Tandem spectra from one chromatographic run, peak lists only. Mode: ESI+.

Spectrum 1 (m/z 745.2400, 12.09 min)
```text
728.481, 100
410.348, 72
706.925, 40
375.053, 39
710.372, 34
523.112, 33
557.225, 26
355.685, 24
673.374, 23
661.536, 23
657.814, 22
376.165, 21
668.611, 20
727.534, 20
665.537, 18
616.089, 17
352.971, 17
541.253, 15
```

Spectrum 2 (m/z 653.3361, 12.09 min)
```text
653.337, 100
597.275, 64
283.109, 18
541.211, 14
367.204, 12
311.141, 12
337.193, 7
281.130, 7
227.047, 6
313.120, 4
229.099, 4
447.170, 4
297.125, 3
339.172, 3
369.183, 3
255.078, 2
295.110, 2
353.187, 2
```

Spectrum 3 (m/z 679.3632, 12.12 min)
```text
621.382, 100
662.530, 92
661.447, 40
619.445, 19
597.148, 15
560.973, 15
622.361, 13
594.436, 12
623.423, 7
643.162, 7
291.209, 7
644.190, 7
652.897, 7
525.552, 6
595.238, 5
590.424, 5
255.788, 5
496.075, 5
```

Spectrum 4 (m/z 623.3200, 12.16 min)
```text
623.317, 100
434.158, 18
435.160, 12
433.154, 9
147.117, 2
244.997, 2
378.095, 2
377.092, 2
148.120, 2
296.113, 1
379.098, 1
295.110, 1
567.255, 1
321.029, 1
189.164, 1
510.190, 1
239.047, 1
223.052, 1
```

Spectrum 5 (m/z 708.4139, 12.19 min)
```text
621.323, 100
622.288, 93
623.334, 21
227.171, 15
673.078, 14
690.464, 11
689.833, 9
648.512, 9
286.033, 8
450.357, 7
588.539, 6
650.019, 6
565.342, 5
552.426, 5
542.173, 5
662.345, 4
568.256, 4
449.314, 4
```

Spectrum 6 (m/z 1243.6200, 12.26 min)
```text
622.353, 100
623.362, 66
621.364, 61
565.269, 4
```

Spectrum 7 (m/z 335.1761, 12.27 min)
```text
279.108, 100
243.183, 42
271.187, 42
223.031, 19
335.176, 18
277.217, 9
215.195, 8
213.196, 7
281.189, 7
205.094, 4
305.247, 3
193.103, 3
279.757, 3
253.211, 3
283.301, 2
269.220, 2
271.805, 2
```

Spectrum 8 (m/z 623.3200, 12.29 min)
```text
623.317, 100
434.157, 12
435.160, 12
433.154, 5
244.997, 2
147.117, 1
511.190, 1
379.096, 1
378.094, 1
148.120, 1
280.117, 1
377.092, 1
567.251, 1
223.052, 1
279.114, 1
510.188, 1
272.209, 1
224.054, 1
```

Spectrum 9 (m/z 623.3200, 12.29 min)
```text
567.231, 100
511.188, 30
566.341, 25
510.210, 15
434.184, 11
336.217, 9
337.179, 8
272.194, 7
435.132, 6
335.218, 6
271.204, 5
273.180, 5
241.217, 4
242.202, 4
433.154, 4
243.309, 4
280.185, 3
565.669, 3
```

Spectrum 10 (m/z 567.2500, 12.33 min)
```text
511.192, 100
567.254, 80
455.129, 51
223.052, 43
224.055, 41
280.118, 34
378.095, 31
454.125, 28
273.212, 26
279.115, 24
215.144, 24
216.147, 23
377.092, 23
272.209, 22
281.121, 20
510.192, 20
225.058, 17
271.205, 16
```

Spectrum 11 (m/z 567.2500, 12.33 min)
```text
511.190, 100
510.229, 29
337.162, 8
336.205, 7
273.172, 5
455.111, 5
335.211, 4
272.201, 4
271.326, 3
509.280, 3
280.134, 3
454.128, 3
243.218, 2
216.119, 2
215.157, 2
279.102, 2
242.176, 2
```

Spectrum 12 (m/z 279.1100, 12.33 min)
```text
205.067, 100
223.039, 42
149.094, 20
215.160, 11
167.025, 4
187.152, 2
```

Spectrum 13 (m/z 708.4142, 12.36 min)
```text
622.279, 100
691.149, 83
668.769, 69
621.336, 69
651.124, 66
645.437, 57
623.093, 57
679.784, 48
220.123, 48
596.408, 45
435.330, 40
533.513, 34
265.141, 25
666.541, 24
448.694, 19
544.247, 18
650.185, 17
565.239, 15
```

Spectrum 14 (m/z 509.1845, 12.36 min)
```text
453.088, 100
223.035, 12
279.093, 8
397.054, 4
```

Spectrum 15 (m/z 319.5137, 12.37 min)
```text
301.269, 100
123.124, 13
235.263, 12
249.172, 9
135.144, 9
81.057, 8
109.143, 8
151.136, 7
219.200, 7
175.221, 6
220.993, 6
287.287, 5
263.223, 5
207.197, 5
302.282, 4
133.124, 4
273.237, 4
177.191, 3
```

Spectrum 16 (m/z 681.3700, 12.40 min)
```text
622.345, 100
621.354, 95
663.848, 33
596.085, 30
673.158, 25
623.224, 25
672.394, 20
599.259, 15
639.220, 13
664.589, 13
637.375, 9
597.145, 9
565.042, 9
583.557, 8
638.337, 8
598.541, 7
625.409, 7
219.234, 7
```

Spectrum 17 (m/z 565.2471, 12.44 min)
```text
509.149, 100
335.138, 21
271.192, 11
453.071, 7
279.083, 6
215.145, 4
241.184, 4
548.245, 3
547.360, 2
505.145, 2
```

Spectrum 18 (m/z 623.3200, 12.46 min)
```text
623.317, 100
511.191, 19
435.160, 13
434.158, 11
272.209, 10
510.189, 9
280.119, 8
273.212, 8
271.206, 7
279.114, 7
455.129, 6
337.183, 6
336.182, 6
224.055, 5
454.126, 5
216.147, 5
215.143, 4
281.120, 4
```

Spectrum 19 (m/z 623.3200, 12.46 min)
```text
567.258, 100
511.197, 30
566.274, 29
510.179, 16
337.237, 10
336.165, 9
272.190, 8
335.198, 7
271.184, 6
273.208, 6
242.192, 5
435.115, 4
565.332, 4
434.205, 3
241.230, 3
243.219, 3
216.194, 3
341.323, 3
```

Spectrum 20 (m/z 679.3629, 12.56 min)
```text
662.496, 100
621.239, 39
661.442, 29
594.176, 20
619.386, 17
643.359, 8
283.304, 7
473.460, 6
595.023, 4
672.922, 4
359.429, 4
622.279, 3
563.525, 3
603.864, 3
379.127, 3
633.517, 3
536.560, 3
670.272, 3
```

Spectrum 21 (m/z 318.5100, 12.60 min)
```text
238.800, 100
222.272, 87
124.132, 77
266.071, 60
276.103, 54
185.074, 51
297.739, 44
221.175, 43
144.058, 42
```

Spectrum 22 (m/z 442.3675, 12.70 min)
```text
424.364, 100
357.164, 94
382.223, 60
369.114, 60
313.023, 47
385.151, 37
383.103, 28
425.270, 25
358.218, 22
384.121, 20
257.254, 14
306.217, 11
354.299, 11
433.919, 9
315.234, 9
316.236, 8
309.286, 8
307.150, 6
```

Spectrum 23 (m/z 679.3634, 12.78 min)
```text
662.376, 100
661.238, 48
621.272, 32
619.388, 12
623.271, 12
594.117, 11
618.773, 10
635.609, 6
643.182, 5
558.022, 4
565.284, 4
567.278, 4
596.798, 4
643.938, 3
536.221, 3
595.055, 3
321.123, 3
531.253, 2
```

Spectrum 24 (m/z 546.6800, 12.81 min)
```text
488.578, 100
529.347, 92
528.399, 8
486.163, 6
487.107, 5
537.781, 5
460.980, 4
461.811, 4
530.378, 3
521.040, 2
489.453, 2
511.418, 2
510.272, 2
413.335, 2
```

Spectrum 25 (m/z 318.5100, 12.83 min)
```text
127.068, 100
159.095, 44
175.225, 34
271.919, 26
260.190, 23
110.118, 23
301.151, 21
112.107, 20
141.937, 18
78.952, 17
233.143, 13
284.353, 13
150.134, 12
113.054, 12
106.132, 11
274.932, 11
258.165, 10
298.718, 9
```

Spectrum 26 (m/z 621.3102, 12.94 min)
```text
565.246, 100
621.305, 85
509.237, 15
377.117, 4
591.351, 4
335.208, 2
```

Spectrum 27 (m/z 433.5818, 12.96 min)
```text
133.108, 100
359.311, 13
98.984, 5
244.998, 3
```

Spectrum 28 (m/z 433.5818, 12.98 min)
```text
133.061, 100
359.305, 87
358.362, 45
415.359, 39
416.281, 28
377.221, 23
275.178, 21
397.383, 17
289.147, 17
127.159, 16
141.150, 14
321.064, 13
424.982, 11
322.942, 9
349.008, 9
360.304, 8
395.477, 8
375.404, 7
```

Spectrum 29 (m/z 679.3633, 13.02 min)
```text
662.427, 100
661.391, 43
621.320, 24
619.098, 20
594.923, 18
593.873, 12
580.968, 7
635.757, 6
488.177, 6
536.189, 6
653.257, 6
643.203, 5
627.927, 4
597.807, 3
309.297, 3
397.326, 3
610.316, 3
570.966, 3
```

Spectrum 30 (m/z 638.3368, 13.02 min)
```text
582.246, 100
526.183, 31
581.242, 15
394.091, 8
525.178, 8
393.086, 7
337.025, 4
461.949, 3
470.118, 2
216.165, 2
318.176, 2
```

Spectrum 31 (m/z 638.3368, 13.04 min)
```text
582.169, 100
581.211, 21
621.424, 9
553.009, 8
629.358, 7
578.128, 4
620.598, 4
550.025, 4
416.058, 4
580.334, 4
553.962, 3
526.134, 3
582.892, 3
630.078, 3
475.928, 3
602.117, 2
594.140, 2
```

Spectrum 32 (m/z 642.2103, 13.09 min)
```text
355.070, 100
237.079, 41
281.051, 24
341.018, 19
285.010, 17
223.064, 15
266.999, 14
299.062, 12
359.029, 8
429.089, 6
221.084, 5
371.100, 4
225.042, 4
149.045, 4
311.097, 3
147.065, 2
297.083, 2
```

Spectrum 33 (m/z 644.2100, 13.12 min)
```text
595.158, 100
373.068, 33
609.172, 20
357.041, 19
447.100, 18
371.081, 17
594.483, 15
372.169, 11
355.114, 10
223.041, 9
356.055, 7
445.239, 6
579.216, 5
225.067, 4
627.547, 4
593.410, 3
446.187, 3
224.091, 2
```

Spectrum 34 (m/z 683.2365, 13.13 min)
```text
595.015, 100
666.745, 88
665.544, 67
598.315, 53
596.019, 50
339.321, 40
625.189, 38
645.286, 32
601.204, 30
627.485, 29
647.074, 29
340.378, 25
639.293, 19
664.769, 19
623.433, 18
320.130, 16
583.020, 16
358.191, 15
```

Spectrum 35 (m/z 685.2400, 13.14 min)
```text
667.398, 100
668.589, 58
625.286, 39
600.204, 39
596.929, 29
627.344, 23
440.344, 22
411.213, 18
649.276, 16
663.440, 15
439.308, 15
626.234, 15
641.170, 12
467.411, 11
515.295, 11
301.279, 11
343.086, 11
601.259, 11
```

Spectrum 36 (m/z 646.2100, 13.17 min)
```text
596.967, 100
373.183, 19
611.163, 16
449.079, 10
225.060, 9
375.056, 8
447.146, 8
374.170, 8
359.015, 7
358.057, 7
357.169, 7
372.183, 6
629.449, 6
580.952, 5
595.349, 4
448.118, 4
223.020, 3
371.094, 3
```

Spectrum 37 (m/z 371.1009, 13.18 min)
```text
285.010, 100
355.070, 94
266.999, 81
281.051, 13
149.045, 6
299.063, 5
339.039, 5
268.979, 4
```

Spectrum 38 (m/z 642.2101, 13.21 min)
```text
355.070, 100
237.080, 45
341.018, 22
281.051, 20
285.010, 18
267.000, 13
223.063, 13
299.063, 12
359.030, 7
326.713, 5
532.548, 5
250.962, 4
380.690, 4
387.055, 4
580.034, 4
266.121, 4
112.907, 4
98.026, 3
```

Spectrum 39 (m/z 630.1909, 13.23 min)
```text
355.070, 100
223.064, 45
281.051, 32
285.010, 18
266.999, 17
299.061, 17
225.043, 11
341.018, 8
207.032, 4
371.101, 4
359.028, 4
297.081, 3
429.087, 2
```

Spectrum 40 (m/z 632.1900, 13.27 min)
```text
357.068, 100
355.070, 64
223.064, 49
356.071, 41
281.051, 30
283.049, 26
225.058, 23
266.999, 14
287.006, 14
301.059, 14
285.010, 14
224.064, 13
299.060, 11
268.997, 10
343.009, 10
300.063, 9
282.052, 9
286.011, 9
```

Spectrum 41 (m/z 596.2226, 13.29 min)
```text
281.051, 100
415.036, 47
355.071, 40
299.062, 35
149.045, 27
341.016, 13
223.065, 13
147.066, 13
357.147, 12
344.980, 11
227.974, 9
244.073, 8
175.866, 8
91.107, 7
99.094, 7
```

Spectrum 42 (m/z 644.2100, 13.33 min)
```text
595.108, 100
373.077, 27
594.327, 19
371.018, 18
447.077, 18
627.493, 14
372.106, 13
609.259, 12
357.204, 12
355.133, 8
223.048, 7
626.362, 6
446.329, 5
608.452, 5
225.083, 5
223.921, 4
445.212, 4
356.077, 3
```

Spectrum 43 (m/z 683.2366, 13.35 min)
```text
597.923, 100
594.974, 82
665.505, 75
623.285, 63
625.185, 56
601.169, 31
647.079, 30
639.050, 28
666.745, 23
595.923, 22
598.931, 22
674.511, 19
567.185, 18
624.242, 18
622.436, 18
461.066, 17
626.200, 14
620.931, 14
```

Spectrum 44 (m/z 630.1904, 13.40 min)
```text
355.070, 100
223.064, 46
281.051, 32
285.009, 19
267.000, 14
299.061, 13
225.043, 11
341.018, 8
207.033, 6
359.029, 4
371.100, 4
588.224, 3
156.197, 3
529.908, 3
383.378, 3
556.179, 3
204.983, 3
136.908, 3
```

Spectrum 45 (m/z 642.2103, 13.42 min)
```text
593.095, 100
371.066, 59
556.953, 44
355.118, 38
624.392, 38
625.479, 37
445.136, 29
582.168, 21
607.186, 20
323.193, 14
223.067, 11
579.208, 11
557.917, 10
598.315, 9
584.163, 9
633.426, 9
255.238, 8
560.288, 7
```

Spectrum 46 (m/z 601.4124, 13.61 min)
```text
489.259, 100
236.138, 83
133.086, 65
582.376, 53
516.434, 34
359.154, 33
571.322, 31
587.096, 30
128.953, 29
243.763, 29
247.025, 28
357.984, 28
425.698, 25
251.962, 24
470.852, 24
371.681, 23
117.891, 21
```

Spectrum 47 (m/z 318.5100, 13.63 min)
```text
95.119, 100
111.148, 55
248.201, 37
168.106, 35
174.875, 33
```

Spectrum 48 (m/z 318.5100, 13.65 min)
```text
263.049, 100
300.025, 9
301.213, 5
232.971, 5
261.117, 4
286.352, 3
110.070, 3
128.136, 3
257.751, 3
94.123, 3
259.118, 3
222.173, 3
255.194, 2
126.121, 2
273.268, 2
278.228, 2
182.159, 2
```

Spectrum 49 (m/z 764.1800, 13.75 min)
```text
536.968, 100
149.044, 53
221.084, 30
147.065, 29
462.947, 20
557.825, 18
330.903, 17
549.422, 16
219.064, 16
603.732, 15
227.106, 15
413.703, 15
567.002, 14
220.029, 14
168.102, 13
133.001, 12
132.995, 11
```

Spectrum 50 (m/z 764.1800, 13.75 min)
```text
729.149, 100
713.172, 23
728.236, 12
712.443, 4
727.261, 2
```

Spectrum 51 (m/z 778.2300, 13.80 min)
```text
743.063, 100
505.086, 24
447.121, 11
431.068, 9
373.109, 9
371.073, 9
504.132, 9
503.111, 8
521.096, 8
445.099, 7
372.115, 6
446.169, 6
281.037, 6
357.107, 6
429.119, 6
355.073, 6
741.269, 5
282.034, 5
```

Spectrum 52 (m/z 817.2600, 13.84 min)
```text
283.011, 100
535.549, 27
557.499, 24
575.584, 5
547.328, 3
203.028, 2
265.063, 2
```

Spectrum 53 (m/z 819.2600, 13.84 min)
```text
282.940, 100
284.063, 25
536.507, 20
537.499, 16
559.571, 11
558.592, 10
481.178, 10
285.113, 10
482.086, 6
548.267, 5
504.217, 5
707.529, 4
535.650, 3
801.382, 3
576.409, 3
610.393, 3
733.382, 2
557.271, 2
```

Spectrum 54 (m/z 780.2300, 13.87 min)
```text
745.237, 100
744.309, 22
507.137, 14
505.088, 14
506.103, 13
373.151, 10
431.146, 10
357.117, 8
447.234, 6
449.174, 6
522.176, 6
375.186, 5
283.184, 5
374.150, 4
432.000, 4
504.310, 4
743.205, 4
299.120, 4
```

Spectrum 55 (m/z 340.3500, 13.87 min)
```text
323.300, 100
305.289, 50
322.320, 36
304.343, 18
303.345, 4
150.124, 3
227.254, 3
241.294, 3
213.258, 2
269.266, 2
157.124, 2
111.097, 2
242.241, 2
256.274, 2
97.109, 2
270.316, 2
128.058, 2
178.132, 2
```

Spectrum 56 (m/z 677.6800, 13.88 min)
```text
339.364, 100
338.386, 52
340.354, 52
322.318, 4
```

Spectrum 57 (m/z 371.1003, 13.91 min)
```text
285.010, 100
355.070, 98
266.999, 89
281.052, 12
299.061, 7
149.045, 7
268.980, 4
339.040, 3
```

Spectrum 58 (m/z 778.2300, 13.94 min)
```text
743.184, 100
505.123, 29
742.431, 25
371.184, 16
447.232, 15
504.097, 13
373.115, 11
431.189, 11
297.133, 9
503.161, 8
356.154, 8
372.183, 8
445.229, 8
299.061, 7
429.219, 6
519.228, 6
282.224, 6
520.117, 5
```

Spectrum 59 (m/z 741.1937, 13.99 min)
```text
503.104, 100
429.227, 64
281.020, 59
682.594, 55
723.436, 55
403.991, 41
683.326, 28
299.010, 26
656.141, 24
467.411, 22
684.136, 22
680.814, 20
702.804, 20
625.246, 19
495.454, 18
355.042, 16
402.381, 14
403.160, 14
```

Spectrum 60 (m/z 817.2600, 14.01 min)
```text
282.970, 100
535.560, 30
480.321, 26
557.570, 23
521.133, 16
799.632, 16
736.170, 13
283.773, 12
732.765, 11
759.015, 11
783.612, 9
595.009, 9
719.657, 8
699.052, 8
473.170, 6
757.367, 6
575.673, 5
798.609, 5
```

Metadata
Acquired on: LTQ Velos ETD
Preparation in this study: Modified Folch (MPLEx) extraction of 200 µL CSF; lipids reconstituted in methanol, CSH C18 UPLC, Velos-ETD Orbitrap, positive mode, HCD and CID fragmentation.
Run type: pooled QC
Method: lipidomics LC-MS/MS positive mode
Dataset: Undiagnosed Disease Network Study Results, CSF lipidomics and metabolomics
